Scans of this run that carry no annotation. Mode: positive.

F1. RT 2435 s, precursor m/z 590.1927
strong (>30%): 573.4380 572.6102 571.6729 531.5519
medium (5-30%): 558.6946 555.3904 554.6362 553.5828 545.5336 542.5596 536.4795 533.4484 532.5606 530.4129 529.7757 490.5751 447.9174 346.0775 291.3089 251.1405 165.1487 135.1061

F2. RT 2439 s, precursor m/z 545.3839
strong (>30%): 527.4338 500.3933 489.3027
medium (5-30%): 528.4608 499.5073 487.5850 471.4020 459.4245 433.3010 403.2954
weak (<5%): 502.4680 501.5414 485.3497

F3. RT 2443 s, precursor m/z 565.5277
strong (>30%): 547.5407 507.5183
medium (5-30%): 548.5746 529.6235 519.4824 509.5922 505.4661 501.5449 477.4889 435.3114
weak (<5%): 534.6035 530.5092

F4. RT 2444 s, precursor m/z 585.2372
strong (>30%): 568.1618
medium (5-30%): 566.8649 340.0092 211.1633

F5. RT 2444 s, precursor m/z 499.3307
strong (>30%): 443.2692
medium (5-30%): 499.3315 387.2067

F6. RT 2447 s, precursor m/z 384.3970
strong (>30%): 366.3783
medium (5-30%): 367.3228 323.3481 310.2959

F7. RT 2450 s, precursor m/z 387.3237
strong (>30%): 201.1323
medium (5-30%): 370.3908 369.3503 331.1894 243.1798 219.1450 173.0710
weak (<5%): 217.2443

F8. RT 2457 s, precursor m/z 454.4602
strong (>30%): 437.4249 436.4557 399.2612
medium (5-30%): 422.4985 419.3813 409.4846 394.3283 329.2737 315.2596 267.2961 211.2694 183.2041
weak (<5%): 408.4963 391.4460 111.1225

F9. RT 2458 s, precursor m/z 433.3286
strong (>30%): 289.1275 275.0550 141.1121 127.0984 85.1182
medium (5-30%): 415.3790 307.2024 293.1718 148.9701 99.1389

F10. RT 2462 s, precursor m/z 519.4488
strong (>30%): 407.3192 406.3537
medium (5-30%): 504.4191 501.3827 463.2152 447.4149 413.2740 405.3560 365.2944 364.3221
weak (<5%): 502.3403 363.4495

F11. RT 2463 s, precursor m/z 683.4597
strong (>30%): 666.3140 624.4439 370.3929
medium (5-30%): 665.4125 625.4747 623.5471 477.3962 314.3478
weak (<5%): 638.3090 627.4897 559.4424 429.1230

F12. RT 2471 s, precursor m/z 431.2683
strong (>30%): 375.2332
medium (5-30%): 413.3256 314.3842 118.1034

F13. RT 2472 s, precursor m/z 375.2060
strong (>30%): 319.1483
medium (5-30%): 357.3016 320.1731 189.2157 123.0889
weak (<5%): 358.2784 293.2430 263.1826 207.1290

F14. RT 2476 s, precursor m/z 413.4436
strong (>30%): 396.4005 395.3613 301.1752
medium (5-30%): 383.4676 371.4597 367.3877 366.3818 357.4149 354.3735 353.2637 343.4162 325.1597 299.3702 287.2270 285.2884 283.3014 269.2553 263.2576 245.3024 203.1585 189.0882 175.1482

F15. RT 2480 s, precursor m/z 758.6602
strong (>30%): 617.5684 184.0839
medium (5-30%): 750.1215 747.3828 741.5680 740.4710 723.5967 700.6489 699.6248 672.5274 660.7205 633.6249 618.5908 616.6433 573.5698 364.3464 341.1184 314.2967 281.1201 208.0654
weak (<5%): 502.6640 429.1786

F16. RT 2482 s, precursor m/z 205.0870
strong (>30%): 205.0876 177.1246 163.1465 149.1318 149.0934 149.0592 149.0127 146.8547 135.1160 135.0801 122.0501 121.1007 107.0848
medium (5-30%): 187.1149 134.1184

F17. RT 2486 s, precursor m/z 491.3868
strong (>30%): 473.4341
medium (5-30%): 474.5048 455.5071 435.4029 433.4558 431.4468 417.4157

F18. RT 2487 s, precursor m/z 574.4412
strong (>30%): 557.4916 556.5466 555.6888 518.3411 487.3534
medium (5-30%): 566.0106 563.2072 539.4581 538.7068 529.4276 528.6470 519.1089 517.4243 516.4857 511.5855 476.3749 475.4839 462.4357 461.5396 420.4383 419.4106 309.3802

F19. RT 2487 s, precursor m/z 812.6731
strong (>30%): 375.2064 326.3403
medium (5-30%): 431.2686 319.1443 184.0726

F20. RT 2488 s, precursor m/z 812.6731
strong (>30%): 487.3448 326.3561
medium (5-30%): 627.6014 431.2354

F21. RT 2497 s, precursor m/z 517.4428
strong (>30%): 405.3260
medium (5-30%): 502.4347 363.3440
weak (<5%): 445.3942

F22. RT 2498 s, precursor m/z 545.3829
strong (>30%): 527.3679 489.3070
medium (5-30%): 528.5341 510.4855 509.5084 502.4055 501.6049 500.4764 499.5631 487.5723 485.4968 461.4512 459.3661 433.3786 403.4303 339.2753 307.2702 306.1891
weak (<5%): 431.3539 233.2581 123.1437

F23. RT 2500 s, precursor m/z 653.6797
strong (>30%): 328.3495 327.3545 326.3774
medium (5-30%): 283.3352 255.2144 227.1825
weak (<5%): 635.6245 597.4817

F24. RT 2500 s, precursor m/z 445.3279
strong (>30%): 314.3405 132.1378
medium (5-30%): 377.3161 333.2747 277.2119 251.1971 193.0853 149.0592 149.0228
weak (<5%): 175.0750 109.1004

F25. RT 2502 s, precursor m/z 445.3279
strong (>30%): 427.3695 314.3683 307.1434 141.1495 139.0937 132.1079
medium (5-30%): 429.1825 428.3079 389.2814 377.3880 333.2991 319.2316 305.2317 289.2142 287.0588 277.3068 193.1744 167.1199 149.0367 99.1369
weak (<5%): 399.4499 191.1961

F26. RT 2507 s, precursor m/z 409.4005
strong (>30%): 391.3908 367.2255 165.1634 151.1475 137.1319 125.1317 123.1162 111.1162 109.1006 97.1004 95.0849
medium (5-30%): 267.2667 253.2508 193.1943 191.1783 177.1633 163.1475 149.1315 139.1112 135.1164 121.1007 99.0798

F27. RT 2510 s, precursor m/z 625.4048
strong (>30%): 607.4583 533.3251 517.3720
medium (5-30%): 608.5644 569.3854 515.3667 503.4129 411.4163 341.1743 339.2914 251.0913 201.1229
weak (<5%): 568.3593

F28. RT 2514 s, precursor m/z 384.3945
strong (>30%): 366.3715 323.3297 310.3093
medium (5-30%): 342.3716 324.3616 272.2950
weak (<5%): 299.1621

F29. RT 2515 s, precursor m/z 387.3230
strong (>30%): 201.1136
medium (5-30%): 370.3782 369.3359 331.3026 243.2377 219.1709 217.1896 173.1054

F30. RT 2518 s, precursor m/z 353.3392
strong (>30%): 353.3353 335.3294
medium (5-30%): 317.3185 285.2777 135.1164 123.1165 111.1164 109.1006 97.1005 95.0850
weak (<5%): 311.2922 303.3024 295.2984 191.1781 177.1627 165.1633 163.1481 151.1478 149.1323 137.1324 125.0957 121.1006

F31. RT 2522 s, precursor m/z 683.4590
strong (>30%): 666.4691 665.6459
medium (5-30%): 647.7268 638.4792 625.5744 624.5998 609.5706 607.6964 583.6359 571.4823 559.5670 553.1445 535.5369 521.5562 503.5636 502.6616 429.1418 413.2603 371.4600 309.3254 283.2145 264.3212

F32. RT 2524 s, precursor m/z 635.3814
strong (>30%): 579.3805
medium (5-30%): 513.3385 457.2942
weak (<5%): 523.3995

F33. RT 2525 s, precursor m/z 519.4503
strong (>30%): 407.3188 406.3404
medium (5-30%): 504.4252 501.4156 463.2860 405.3250 365.3591 364.2893
weak (<5%): 447.4766

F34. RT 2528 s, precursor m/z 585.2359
strong (>30%): 568.2169 567.4823 529.4480 340.1379
medium (5-30%): 566.6414 538.4445 528.7114 527.5947 525.5366 522.5974 497.4196 473.4969 445.2963 341.3337 211.1317
weak (<5%): 523.9751 475.4141 459.3467 181.0941

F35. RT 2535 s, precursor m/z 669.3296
strong (>30%): 652.4120 651.5859 624.4567 623.4700 295.3431
medium (5-30%): 633.7513 631.6864 630.8078 625.4965 613.5079 612.7390 611.6029 609.6478 567.6149 557.5907 377.3105 340.0945 314.3266 307.3612
weak (<5%): 595.4984 534.7914 281.2498

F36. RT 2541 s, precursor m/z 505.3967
strong (>30%): 487.4800 449.2729
medium (5-30%): 488.4351 469.5103 448.3130 447.4297 445.4457 393.3322
weak (<5%): 496.7809 459.4367 449.9901 277.3185

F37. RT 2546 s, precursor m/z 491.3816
strong (>30%): 473.4058
medium (5-30%): 474.3486 455.5591 445.4957 435.3061 433.4140 431.4290 123.1018
weak (<5%): 463.5684 446.3923 379.4254

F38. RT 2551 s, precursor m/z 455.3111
strong (>30%): 438.4520 437.4817 413.4408 399.1171
medium (5-30%): 423.4554 419.4343 410.3576 409.4091 400.2779 397.2970 395.4733 385.3114 343.3489 329.1730 315.1790 308.9684 301.3547 245.2069 231.2302 217.2397 188.8247 171.1058

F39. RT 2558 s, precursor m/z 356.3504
strong (>30%): 339.3145 338.3637 326.3542
medium (5-30%): 327.3052 310.3022 300.3077 296.3680 171.0786
weak (<5%): 328.3181 268.2088

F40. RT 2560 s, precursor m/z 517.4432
strong (>30%): 405.3090
medium (5-30%): 502.4585 363.3417
weak (<5%): 445.4517

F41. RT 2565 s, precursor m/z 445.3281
strong (>30%): 314.3405 132.1378
medium (5-30%): 427.3545 389.2213 333.2747 193.0850 149.0589 149.0228
weak (<5%): 105.0329

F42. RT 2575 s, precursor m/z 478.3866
strong (>30%): 433.3492
medium (5-30%): 461.4149 460.4662
weak (<5%): 462.5246 404.4555

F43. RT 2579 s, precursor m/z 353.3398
strong (>30%): 335.3966 321.3288 317.3957 285.2507
medium (5-30%): 336.3270 318.3570 311.2293 309.3826 303.2917 295.3070 293.3079 269.1772 227.2472 199.0432 191.2275 179.1860 151.1929 123.1597 109.1162 97.1306 95.0784 81.0932

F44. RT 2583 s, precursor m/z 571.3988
strong (>30%): 563.0994 554.4623 553.4665 515.3585
medium (5-30%): 562.2487 536.5853 535.5048 526.4604 525.5175 514.3630 513.4331 508.4224 497.3984 483.3981 458.9867 455.0988 401.7065 385.4301 299.3237
weak (<5%): 527.4097 347.2729 311.3270

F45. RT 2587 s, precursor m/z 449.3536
strong (>30%): 431.4232 309.1877 308.1481
medium (5-30%): 413.4041 393.3151 391.4696 307.1603 291.1561 290.1974 289.1360 151.1688 143.1907 141.1319 137.1286 123.1416 99.0784 86.1028 85.0407
weak (<5%): 149.1539

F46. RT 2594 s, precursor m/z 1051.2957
strong (>30%): 931.6082
medium (5-30%): 1034.2570 1033.5414 1007.8200 961.7892 932.5910 922.7487 921.6335 907.8328 899.8352 857.0326 849.6766 750.5918 698.0211 691.5843 667.8001 605.5368 601.5878 579.6666 575.3060 400.2875 309.3681

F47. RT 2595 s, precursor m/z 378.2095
strong (>30%): 371.3237 360.3618 358.3091 350.3792 302.0626 224.0112 189.1038 126.1516 124.1201 124.0458 123.1161 115.0747 109.1009 97.0642 95.0850

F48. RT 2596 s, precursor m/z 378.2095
strong (>30%): 360.3267
medium (5-30%): 361.2274 350.0297 341.8114 327.2955 320.2396 318.2946 306.2788 294.3055 248.1335 196.1273 191.2298 179.1665 176.9717 166.1833 157.1083 140.0948 125.1337 115.0063 113.1162 99.0490
weak (<5%): 209.2614

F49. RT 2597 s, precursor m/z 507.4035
strong (>30%): 489.4737
medium (5-30%): 471.4141 461.4629

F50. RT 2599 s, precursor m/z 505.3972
strong (>30%): 487.4567
medium (5-30%): 488.5095 449.3929 447.5343 445.5203 405.4871 403.3846 265.2684 209.1473
weak (<5%): 377.4460

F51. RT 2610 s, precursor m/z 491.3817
strong (>30%): 473.4855
medium (5-30%): 474.3270 463.5517 435.3332 433.5287 431.5266 151.1426 123.0697
weak (<5%): 445.4489

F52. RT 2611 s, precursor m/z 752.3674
strong (>30%): 735.6607 734.7881 694.5295 626.6348 611.7061 184.0802
medium (5-30%): 717.6620 707.6023 706.8441 699.1505 693.5839 689.7279 671.6395 665.7773 652.6469 567.4919 557.3553 545.1736 497.4805 298.3639 283.2462 157.0258

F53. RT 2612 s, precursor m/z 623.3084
strong (>30%): 511.2585 455.1960
medium (5-30%): 567.3209 399.1347 322.0129 95.0847
weak (<5%): 109.1006

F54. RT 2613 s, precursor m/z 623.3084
strong (>30%): 606.1888 567.3561
medium (5-30%): 511.2990 322.1067 267.2521

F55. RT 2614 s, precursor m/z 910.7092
strong (>30%): 283.0179
medium (5-30%): 650.5176 628.5351 284.0212 256.2346 255.2310 227.1997
weak (<5%): 341.3026 309.2776 228.2032 199.1687 171.1374

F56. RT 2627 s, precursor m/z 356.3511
strong (>30%): 339.3526 338.3578
medium (5-30%): 300.3187

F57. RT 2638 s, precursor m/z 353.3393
strong (>30%): 353.3357 335.3295
medium (5-30%): 317.3191 285.2777 123.1162 111.1163 109.1005 97.1006 95.0849
weak (<5%): 277.2854 163.1482 151.1473 149.1317 137.1319 135.1165 125.1319 125.0953 121.1006 111.0802 107.0846

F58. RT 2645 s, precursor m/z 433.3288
strong (>30%): 289.0846 275.0493 148.9864 141.1130 127.1089 85.0968
medium (5-30%): 415.3603 307.1231 293.1110 195.0897

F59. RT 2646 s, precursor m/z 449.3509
strong (>30%): 431.4174 309.2342 308.2263 291.1683 290.2118 142.1666 141.1038
medium (5-30%): 413.5016 393.2772 391.4487 307.2668 289.2560 149.0420 143.1596 123.1050 109.0912 100.1258 99.1104
weak (<5%): 407.4800

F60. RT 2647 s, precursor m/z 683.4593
strong (>30%): 666.3393 665.4619 370.3990 314.3462
medium (5-30%): 637.6523 625.6930 624.8824 620.5314 609.4250 607.3650 571.5940 549.2961 495.0077 429.1604 413.0528 371.1769 364.4464 309.2683 295.1902 284.2652 239.0979 237.0449

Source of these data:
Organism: Homo sapiens
Instrument: LTQ Orbitrap Velos
Material: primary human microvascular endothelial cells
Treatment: icMERS-CoV infection
Extract: MPLEx chloroform phase (lipids)
Time: 48 h
Method: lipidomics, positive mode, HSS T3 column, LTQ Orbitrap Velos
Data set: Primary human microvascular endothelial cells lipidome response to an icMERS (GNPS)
